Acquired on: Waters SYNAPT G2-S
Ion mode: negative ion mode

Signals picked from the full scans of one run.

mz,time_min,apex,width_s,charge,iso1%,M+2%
273.982,5.50,4.4e2,22,-,-,-
463.246,5.50,2.6e2,11,-,-,-
387.163,5.52,1.5e3,9,-,-,-
273.169,5.52,5.6e2,7,-,-,-
351.047,5.52,5.2e2,5,-,-,-
478.107,5.52,4.6e2,7,-,-,-
427.192,5.52,3.8e2,6,-,-,-
364.139,5.52,2.3e2,9,-,-,-
154.022,5.54,1.9e3,38,-,-,-
243.122,5.54,1.4e3,7,-,-,-
234.973,5.54,6.7e2,23,-,-,-
336.000,5.54,4.3e2,6,-,-,-
265.105,5.54,4.2e2,7,-,-,-
199.134,5.54,3.5e2,8,-,-,-
343.207,5.54,3.1e2,6,-,-,-
135.008,5.56,2.0e3,44,-,-,-
270.133,5.56,7.3e2,4,-,-,-
459.229,5.56,6.3e2,4,-,-,-
259.095,5.56,5.5e2,5,-,-,-
218.995,5.56,5.0e2,27,-,-,-
204.980,5.56,3.8e2,27,-,-,-
214.144,5.56,3.4e2,3,-,-,-
417.210,5.56,3.3e2,11,-,-,-
227.127,5.56,2.5e2,16,-,-,-
290.106,5.56,2.3e2,19,-,-,-
242.138,5.58,3.7e3,4,1,17,-
116.035,5.58,1.5e3,4,-,-,-
445.147,5.58,8.8e2,4,-,-,-
527.024,5.58,4.8e2,23,-,-,-
579.108,5.58,4.6e2,18,-,-,-
196.096,5.59,1.7e3,5,-,-,-
453.167,5.59,1.5e3,4,-,-,-
598.118,5.59,5.7e2,6,1,61,-
509.008,5.59,5.2e2,14,-,-,-
345.151,5.59,4.9e2,5,-,-,-
741.169,5.59,4.5e2,4,-,-,-
378.152,5.59,3.4e2,9,-,-,-
110.032,5.59,2.8e2,33,-,-,-
187.096,5.59,2.7e2,10,-,-,-
253.145,5.59,2.6e2,7,-,-,-
